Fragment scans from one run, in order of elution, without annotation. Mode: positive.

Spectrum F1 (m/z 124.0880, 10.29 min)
83.0631 / 2
84.0770 / 1
124.0869 / 100

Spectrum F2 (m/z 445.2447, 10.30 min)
89.0619 / 9
90.9793 / 5
131.9985 / 8
140.0670 / 5
158.9613 / 7
172.9806 / 9
204.9913 / 6
208.8925 / 6
289.0693 / 6
341.1966 / 4
359.0053 / 5
362.9654 / 6
371.1368 / 6
377.2279 / 6
399.2315 / 18
400.2488 / 7
441.9465 / 5
442.3181 / 6
443.2910 / 29
443.3299 / 24
443.3820 / 11
445.2397 / 100

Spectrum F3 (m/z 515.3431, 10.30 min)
107.9617 / 66
133.0854 / 60
182.8693 / 45
184.8615 / 47
226.9492 / 76
307.2210 / 63
317.2536 / 71
344.9486 / 50
347.2242 / 82
378.2249 / 45
386.1146 / 58
411.2733 / 100
436.9684 / 47
446.2354 / 45
446.9758 / 63
457.3448 / 55
470.3212 / 50
473.9497 / 74
496.7790 / 53
512.4152 / 55
512.4973 / 45
513.0862 / 50
513.3415 / 58
513.3750 / 45
513.4079 / 45
513.4949 / 63

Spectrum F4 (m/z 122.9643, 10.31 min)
92.9342 / 76
100.9489 / 64
103.9538 / 100
120.9370 / 80

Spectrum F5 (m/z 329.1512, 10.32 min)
90.9763 / 18
158.9605 / 7
215.0441 / 7
283.1486 / 10
284.1433 / 3
286.9841 / 8
310.3122 / 4
327.1643 / 4
327.2112 / 4
327.3796 / 4
329.1559 / 100

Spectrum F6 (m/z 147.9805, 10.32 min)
123.9640 / 100
133.9597 / 54

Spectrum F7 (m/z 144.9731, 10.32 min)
121.9661 / 100
131.9615 / 45

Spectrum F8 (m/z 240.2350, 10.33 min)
83.0866 / 30
119.0873 / 40
170.9651 / 29
198.2239 / 95
240.2341 / 100

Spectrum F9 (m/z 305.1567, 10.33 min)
82.9475 / 5
113.0583 / 11
114.0605 / 8
187.0193 / 9
188.0791 / 6
191.1060 / 6
234.1362 / 6
236.9953 / 12
245.0076 / 11
301.2838 / 9
303.1089 / 5
303.1794 / 7
305.1573 / 100

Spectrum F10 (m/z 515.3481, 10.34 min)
97.1046 / 7
117.0883 / 5
172.1513 / 8
242.0469 / 5
313.0576 / 4
318.9920 / 5
334.9902 / 5
353.0685 / 4
402.9927 / 6
430.9602 / 4
447.0150 / 3
448.9890 / 5
450.2097 / 5
466.9436 / 5
469.3141 / 11
500.9547 / 8
511.8159 / 4
513.3035 / 4
515.3548 / 100

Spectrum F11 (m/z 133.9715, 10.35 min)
121.9656 / 7
122.9647 / 13
123.9637 / 100

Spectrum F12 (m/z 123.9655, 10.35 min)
105.9551 / 3
123.9641 / 100

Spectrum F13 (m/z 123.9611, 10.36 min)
105.9556 / 1
123.9645 / 100

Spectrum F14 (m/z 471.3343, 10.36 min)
81.0687 / 5
126.1250 / 8
137.1218 / 5
157.0647 / 7
177.1049 / 3
189.0859 / 5
193.0825 / 4
233.0214 / 4
299.2535 / 4
315.0574 / 4
336.9802 / 4
344.9728 / 4
390.2885 / 5
429.9928 / 6
456.2135 / 4
467.8115 / 4
468.2322 / 3
468.3469 / 5
468.3826 / 3
468.4220 / 7
468.5499 / 19
469.1956 / 4
469.2354 / 4
469.3307 / 3
469.3933 / 8
471.3295 / 100

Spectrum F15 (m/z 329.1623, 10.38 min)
90.9776 / 14
104.0724 / 6
146.9099 / 7
158.9633 / 7
169.1226 / 7
187.2251 / 7
228.2301 / 8
239.2496 / 7
273.1017 / 5
283.1493 / 6
285.0305 / 7
329.1581 / 100

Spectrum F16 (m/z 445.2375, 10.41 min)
80.9455 / 3
90.9784 / 9
107.9665 / 3
135.1138 / 3
161.0810 / 4
180.8387 / 4
237.0310 / 3
237.0773 / 4
250.1321 / 3
275.1204 / 4
278.1956 / 3
315.0132 / 4
364.9857 / 4
371.2342 / 2
376.9522 / 3
379.2420 / 5
399.2352 / 9
400.2397 / 6
405.0119 / 6
442.3610 / 5
443.2931 / 8
443.3395 / 8
445.2387 / 100

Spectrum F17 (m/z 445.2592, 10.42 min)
84.0923 / 21
173.0959 / 12
175.0371 / 14
233.1959 / 10
239.0141 / 11
245.0745 / 12
376.2145 / 14
390.6963 / 11
399.1902 / 10
399.2444 / 16
400.2346 / 10
401.9758 / 12
404.1812 / 10
405.9820 / 12
443.1946 / 9
443.2320 / 12
443.2985 / 100

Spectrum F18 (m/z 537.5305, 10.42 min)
143.0946 / 8
198.1130 / 6
226.9517 / 6
230.9862 / 6
231.1530 / 7
256.2677 / 8
257.2653 / 6
263.7949 / 8
281.3000 / 21
282.2767 / 100
283.2827 / 24
284.2915 / 7
299.3078 / 24
300.3083 / 6
309.1204 / 7
311.1812 / 6
311.2818 / 9
322.9854 / 6
398.9851 / 8
461.0034 / 7
489.7934 / 8
494.1155 / 8
519.5166 / 10
523.3781 / 7
534.3749 / 10
535.3190 / 15
535.3612 / 16
537.5360 / 60

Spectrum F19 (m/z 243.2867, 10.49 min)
85.0999 / 45
99.1150 / 5
127.1563 / 5
142.1592 / 6
168.0600 / 4
172.1053 / 3
177.0178 / 3
211.8863 / 3
220.8773 / 4
224.9869 / 2
243.2864 / 100

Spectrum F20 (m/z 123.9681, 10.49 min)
83.0619 / 100
100.9242 / 65
121.0789 / 83

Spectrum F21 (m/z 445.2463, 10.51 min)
136.0479 / 18
161.0847 / 18
300.1456 / 13
307.9798 / 10
341.1957 / 51
344.9687 / 13
371.2293 / 13
378.9504 / 10
396.9234 / 18
399.2365 / 77
400.2318 / 21
403.9174 / 12
427.1995 / 13
443.2991 / 71
443.3333 / 100

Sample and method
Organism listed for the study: Homo sapiens
Instrument: maXis
Study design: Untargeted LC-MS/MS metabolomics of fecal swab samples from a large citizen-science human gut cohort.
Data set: AmericanGut3K dataset
